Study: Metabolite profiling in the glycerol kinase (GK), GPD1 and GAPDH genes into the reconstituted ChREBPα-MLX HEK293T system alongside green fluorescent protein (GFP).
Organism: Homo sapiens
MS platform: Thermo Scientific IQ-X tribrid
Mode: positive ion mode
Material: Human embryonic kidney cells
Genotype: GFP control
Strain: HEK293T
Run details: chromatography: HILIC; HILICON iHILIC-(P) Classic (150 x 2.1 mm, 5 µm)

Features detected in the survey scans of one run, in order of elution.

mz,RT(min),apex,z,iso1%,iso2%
248.059,5.60,5.8e4,-,-,-
249.061,5.60,5.5e4,-,-,-
237.087,5.60,5.5e4,-,-,-
656.326,5.60,5.4e4,-,-,-
273.091,5.60,5.2e4,-,-,-
283.033,5.60,4.9e4,-,-,-
201.066,5.60,4.8e4,-,-,-
169.061,5.60,4.8e4,-,-,-
240.123,5.60,4.6e4,-,-,-
308.146,5.60,4.0e4,-,-,-
191.082,5.60,3.8e4,-,-,-
221.092,5.62,5.5e5,-,-,-
175.087,5.62,2.2e5,-,-,-
163.072,5.62,1.6e5,-,-,-
76.039,5.62,1.3e5,-,-,-
227.079,5.62,1.3e5,-,-,-
219.077,5.62,1.2e5,-,-,-
275.172,5.62,1.1e5,-,-,-
409.188,5.62,1.1e5,-,-,-
112.039,5.62,7.0e4,-,-,-
201.087,5.62,7.0e4,-,-,-
230.114,5.62,6.3e4,-,-,-
344.182,5.62,5.5e4,-,-,-
145.061,5.62,5.2e4,-,-,-
187.072,5.64,4.3e5,-,-,-
168.066,5.64,2.4e5,-,-,-
245.077,5.64,1.8e5,-,-,-
265.035,5.64,9.3e4,-,-,-
331.096,5.64,6.0e4,-,-,-
345.178,5.64,6.0e4,-,-,-
230.093,5.64,5.6e4,-,-,-
673.341,5.64,5.0e4,-,-,-
209.056,5.64,5.0e4,-,-,-
156.102,5.64,4.5e4,-,-,-
250.086,5.64,4.5e4,-,-,-
285.120,5.67,3.2e5,1,12,-
169.097,5.67,1.6e5,-,-,-
162.022,5.67,1.5e5,-,-,-
295.129,5.67,1.3e5,1,22,-
148.061,5.67,1.1e5,-,-,-
126.055,5.67,7.8e4,-,-,-
227.114,5.67,5.9e4,-,-,-
252.090,5.67,4.9e4,-,-,-
289.140,5.67,4.8e4,-,-,-
192.087,5.67,3.9e4,-,-,-
318.301,5.67,3.5e4,-,-,-
223.108,5.70,6.9e5,1,14,-
262.129,5.70,4.5e5,1,11,-
246.109,5.70,3.0e5,-,-,-
273.049,5.70,7.7e4,-,-,-
103.050,5.70,5.4e4,-,-,-
226.108,5.70,3.5e4,-,-,-
182.048,5.72,1.5e5,-,-,-
134.081,5.72,1.0e5,-,-,-
146.118,5.72,5.2e4,-,-,-
188.056,5.75,7.0e5,1,7,-
139.050,5.75,2.7e5,-,-,-
160.061,5.75,8.9e4,-,-,-
133.061,5.75,7.1e4,-,-,-
88.039,5.75,5.0e4,-,-,-
153.041,5.75,3.7e4,-,-,-
111.055,5.77,4.6e5,-,-,-
196.097,5.77,2.4e5,-,-,-
552.061,5.77,1.8e5,1,52,79
212.091,5.77,1.7e5,-,-,-
605.065,5.77,1.6e5,-,-,-
721.056,5.77,1.1e5,-,-,-
187.127,5.77,1.0e5,-,-,-
327.167,5.77,1.0e5,-,-,-
234.098,5.77,9.0e4,-,-,-
195.123,5.77,8.3e4,-,-,-
482.406,5.77,5.5e4,-,-,-
123.964,5.77,5.2e4,-,-,-
133.080,5.77,4.9e4,-,-,-
291.101,5.77,4.3e4,-,-,-
96.044,5.77,4.2e4,-,-,-
389.058,5.77,3.9e4,-,-,-
718.060,5.77,3.8e4,-,-,-
156.066,5.77,3.8e4,-,-,-
230.159,5.77,3.8e4,-,-,-
136.022,5.77,3.7e4,-,-,-
193.134,5.77,3.5e4,-,-,-
216.123,5.77,3.5e4,-,-,-
115.123,5.77,3.4e4,-,-,-
709.074,5.80,6.1e5,1,8,-
274.076,5.80,5.1e5,-,-,-
179.041,5.80,4.0e5,-,-,-
177.044,5.80,3.7e5,-,-,-
304.133,5.80,3.4e5,-,-,-
719.059,5.80,2.9e5,-,-,-
239.139,5.80,2.5e5,1,15,-
499.058,5.80,2.4e5,-,-,-
124.087,5.80,2.3e5,-,-,-
338.051,5.80,2.3e5,-,-,-
184.074,5.80,2.2e5,-,-,-
88.112,5.80,2.2e5,-,-,-
215.139,5.80,2.1e5,-,-,-
497.061,5.80,2.0e5,-,-,-
501.055,5.80,1.9e5,-,-,-
340.048,5.80,1.8e5,-,-,-
